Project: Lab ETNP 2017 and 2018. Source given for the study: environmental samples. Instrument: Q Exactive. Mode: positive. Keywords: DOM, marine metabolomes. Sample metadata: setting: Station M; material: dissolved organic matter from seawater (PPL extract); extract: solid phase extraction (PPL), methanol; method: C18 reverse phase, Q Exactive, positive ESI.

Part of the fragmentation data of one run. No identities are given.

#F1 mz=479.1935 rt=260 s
strong (>30%): 479.1966 295.1331
medium (5-30%): 383.1475 401.1625 447.1750 355.1541 341.1390 281.1172 323.1283 461.1821

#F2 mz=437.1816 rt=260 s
strong (>30%): 437.1854 359.1498 313.1436 341.1387 299.1281 281.1174 405.1596 327.1227 419.1678 271.1327

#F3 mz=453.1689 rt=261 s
strong (>30%): 375.1447 315.1224 297.1123 343.1177 329.1390 357.1327 287.1276 269.1173 403.1329 241.1231

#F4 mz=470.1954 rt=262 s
strong (>30%): 435.1589 375.1433 357.1317 403.1352 421.1483 329.1387 315.1228 389.1604 297.1121 343.1173

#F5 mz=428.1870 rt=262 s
strong (>30%): 333.1333 393.1542 361.1284 379.1393 365.1595 315.1230 411.1649 273.1124 351.1445 287.1281

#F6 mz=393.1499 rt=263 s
strong (>30%): 393.1531 315.1229
medium (5-30%): 287.1283 227.1068 269.1177 255.1017 361.1258 241.1226 315.1596 301.1438

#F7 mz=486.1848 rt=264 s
strong (>30%): 437.1355 391.1327 419.1709 373.1677 331.1176 391.1833 419.1306 451.1458 451.2002 313.1440

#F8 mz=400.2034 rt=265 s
strong (>30%): 365.1609 305.1396 351.1453 287.1290 333.1346 319.1555 337.1660 383.1734 347.1504 323.1505

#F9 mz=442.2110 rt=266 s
strong (>30%): 407.1718 347.1492 375.1445 393.1574 329.1384 379.1782 389.1573 333.1333 315.1226 425.1853

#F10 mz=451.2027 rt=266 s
strong (>30%): 313.1438 295.1331 355.1548 373.1678 341.1385 359.1496 313.1071 309.1487 373.1233 327.1589

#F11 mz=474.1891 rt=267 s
strong (>30%): 379.1371 425.1364 407.1252 347.1120 361.1662 287.0918 319.1176 439.1503 407.1713 361.1266

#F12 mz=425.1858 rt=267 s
strong (>30%): 329.1382 347.1494 287.1276 301.1440 269.1172 315.1227 241.1225 375.1443 273.1122 255.1017

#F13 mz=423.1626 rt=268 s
strong (>30%): 423.1666
medium (5-30%): 345.1357 285.1144 299.1298 257.1176 327.1250 317.1409 313.1457 239.1076 405.1571

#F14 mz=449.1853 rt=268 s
strong (>30%): 449.1900
medium (5-30%): 371.1474 325.1435 417.1542 283.1331 311.1278 431.1631 353.1385 343.1546 399.1412

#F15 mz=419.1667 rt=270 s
strong (>30%): 419.1689
medium (5-30%): 341.1381 401.1556 313.1442 281.1174 359.1504 387.1459 295.1328 253.1225 373.1651

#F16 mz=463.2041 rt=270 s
strong (>30%): 463.2047 325.1443 385.1669 367.1540 307.1328 353.1389
medium (5-30%): 445.1876 431.1320 417.1955 297.1494

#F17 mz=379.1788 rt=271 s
strong (>30%): 301.1438 379.1759 361.1649 319.1544 255.1382 283.1332 315.1592 287.1278 273.1487 241.1226

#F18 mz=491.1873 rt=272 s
strong (>30%): 491.1908
medium (5-30%): 459.1662 473.1735 353.1382 413.1594 335.1274 119.0855 265.1228 309.1489 279.1377

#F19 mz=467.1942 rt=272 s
strong (>30%): 467.1943 371.1494 389.1606 311.1281 269.1173 417.1529 329.1384 283.1331 339.1230 227.1073

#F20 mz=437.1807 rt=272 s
strong (>30%): 359.1495 299.1284 313.1438 341.1387 405.1578 345.1343 253.1230 327.1231 239.1073 271.1333

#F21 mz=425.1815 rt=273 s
strong (>30%): 329.1390 315.1228 227.1069 287.1281 347.1498 425.1850 269.1175 241.1229 301.1439 375.1430

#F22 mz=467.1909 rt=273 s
strong (>30%): 467.1963 329.1384 357.1339 371.1488 311.1281 255.1023 283.1331 269.1175 227.1076 297.1126

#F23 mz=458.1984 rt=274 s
strong (>30%): 363.1441 409.1496 423.1607 391.1360 303.1230 345.1335 331.1179 349.1288 285.1124 381.1549

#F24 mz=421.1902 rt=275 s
strong (>30%): 421.1904 343.1547 325.1439 283.1331 255.1384 297.1490 371.1499 403.1761 241.1229 315.1596

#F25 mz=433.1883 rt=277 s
strong (>30%): 433.1896
medium (5-30%): 415.1728 355.1544 401.1636 327.1595 267.1385 387.1800 309.1486 281.1176 295.1331

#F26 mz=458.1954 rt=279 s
strong (>30%): 363.1442 409.1476 391.1352 303.1231 331.1176 423.1590 349.1284 285.1125 317.1387 345.1333

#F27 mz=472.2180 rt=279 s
strong (>30%): 405.1550 377.1623 345.1337 423.1675 437.1812 299.1278 359.1496 363.1446 317.1386 327.1226

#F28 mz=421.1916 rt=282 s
strong (>30%): 421.1895 343.1544 283.1336 371.1488 297.1488 325.1439 403.1748 227.1075 301.1438 311.1282

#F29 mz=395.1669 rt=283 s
strong (>30%): 317.1388 257.1176 229.1225 345.1334 285.1123 299.1282 215.1072 303.1231 271.1334 363.1446

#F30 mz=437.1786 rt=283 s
strong (>30%): 359.1495 299.1277 405.1528 281.1175 271.1334 313.1442 327.1229 239.1075 285.1123 377.1584

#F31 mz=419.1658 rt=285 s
strong (>30%): 419.1702
medium (5-30%): 341.1395 387.1412 281.1183 401.2047 341.1769 295.1339 299.1290 267.1390 401.1510

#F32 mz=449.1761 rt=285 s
strong (>30%): 371.1468 353.1761 283.1332 389.1582 431.1593 417.1501 311.1277 265.1226 325.1807 325.1434

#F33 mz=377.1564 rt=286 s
strong (>30%): 377.1587 299.1283
medium (5-30%): 317.1391 257.1174 271.1335 359.1489 359.1869 253.1229 239.1072 299.1645

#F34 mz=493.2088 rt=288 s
strong (>30%): 493.2079
medium (5-30%): 415.1759 461.1880 475.1933 355.1546 369.1704 397.1667 383.1458 309.1488 337.1429

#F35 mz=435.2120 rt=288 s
strong (>30%): 357.1677 339.1565 403.1307 385.1684 297.1462 343.1518 311.1620 269.1158 417.1956 241.1230

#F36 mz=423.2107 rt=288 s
strong (>30%): 327.1593 313.1436 345.1327 345.1700 257.1176 285.1121 271.1327 285.1484 299.1643 243.1021

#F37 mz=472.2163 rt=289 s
strong (>30%): 377.1602 437.1796 405.1522 423.1675 345.1340 359.1493 317.1385 285.1126 363.1443 395.1727

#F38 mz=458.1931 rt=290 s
strong (>30%): 409.1437 363.1438 303.1232 391.1328 423.1574 349.1279 243.1018 331.1178 271.0969 317.1390

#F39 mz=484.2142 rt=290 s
strong (>30%): 449.1755 435.1634 389.1579 417.1486 357.1337 329.1385 343.1544 371.1470 297.1122 311.1277

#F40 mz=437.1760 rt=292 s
strong (>30%): 359.1493 299.1284 313.1439 327.1230 239.1072 257.1175 341.1380 341.1755 271.1338 405.1531

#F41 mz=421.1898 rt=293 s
strong (>30%): 421.1865 343.1547 283.1332 297.1490
medium (5-30%): 403.1724 325.1439 241.1226 255.1384 361.1656 311.1277

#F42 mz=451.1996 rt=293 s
strong (>30%): 451.1999 373.1652 313.1439 355.1544 401.1586
medium (5-30%): 433.1862 327.1596 341.1390 295.1332 267.1385

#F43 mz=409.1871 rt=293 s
strong (>30%): 331.1545 409.1900 313.1439 271.1332 299.1281 359.1495 285.1488 243.1384 257.1178 377.1609

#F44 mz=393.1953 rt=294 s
strong (>30%): 315.1595 393.1923 375.1823 255.1384 297.1489 269.1538 227.1072 255.1019 241.1224 301.1440

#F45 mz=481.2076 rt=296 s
strong (>30%): 371.1489 325.1439 343.1542 403.1765 297.1491 283.1329 353.1385 269.1169 311.1281 389.1604

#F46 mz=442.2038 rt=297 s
strong (>30%): 393.1534 347.1491 375.1422 407.1657 365.1598 287.1284 425.1813 379.1754 329.1381 333.1329

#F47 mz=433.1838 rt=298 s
strong (>30%): 355.1541 401.1593 415.1708 295.1332 309.1486 267.1383 327.1599 373.1655 383.1469 387.1799

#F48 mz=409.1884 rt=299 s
strong (>30%): 331.1544 409.1891 271.1332 299.1282 313.1436 285.1488 317.1389 257.1180 359.1494 253.1232

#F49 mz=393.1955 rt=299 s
strong (>30%): 315.1595 393.1918 255.1384 375.1815 361.1652 241.1229 343.1541 297.1490 333.1703 301.1437

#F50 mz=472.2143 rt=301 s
strong (>30%): 423.1638 377.1599 345.1338 317.1388 405.1502 363.1438 437.1794 285.1122 257.1183 395.1725

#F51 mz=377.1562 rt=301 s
strong (>30%): 377.1581
medium (5-30%): 299.1281 299.1645 359.1865 257.1173 317.1387 271.1331 345.1337 239.1073 285.1126

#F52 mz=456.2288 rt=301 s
strong (>30%): 407.1744 389.1595 361.1649 329.1388 421.1871 301.1440 343.1542 347.1494 283.1330 379.1797

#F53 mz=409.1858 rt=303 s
strong (>30%): 271.1335 331.1546 299.1281 317.1390 313.1439 377.1589 359.1494 285.1487 257.1177 253.1228

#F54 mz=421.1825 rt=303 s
strong (>30%): 421.1845 343.1543
medium (5-30%): 389.1593 283.1329 311.1279 325.1436 255.1383 241.1225 297.1491 329.1393

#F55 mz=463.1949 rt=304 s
strong (>30%): 463.1947
medium (5-30%): 325.1438 385.1626 265.1229 353.1386 431.1704 283.1333 413.1530 339.1599 367.1520

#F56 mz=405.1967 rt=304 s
strong (>30%): 405.1917 327.1595 387.1805 267.1385 299.1646 373.1661 281.1536 285.1490
medium (5-30%): 355.1548 309.1489

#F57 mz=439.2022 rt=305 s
strong (>30%): 329.1390 269.1174 241.1233 301.1440 283.1327 361.1654 287.1280 227.1072 389.1588 347.1499

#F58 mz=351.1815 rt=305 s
strong (>30%): 273.1489 351.1850 333.1699 301.1439 319.1548 259.1331 231.1379 287.1641 255.1383 231.1020

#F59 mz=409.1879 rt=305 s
strong (>30%): 331.1544 271.1334 299.1283 377.1588 359.1494 253.1231 285.1487 229.1228 243.1387 317.1384

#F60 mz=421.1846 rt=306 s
strong (>30%): 343.1544 389.1590 283.1334 269.1176 297.1491 255.1385 371.1490 301.1440 241.1226 311.1280
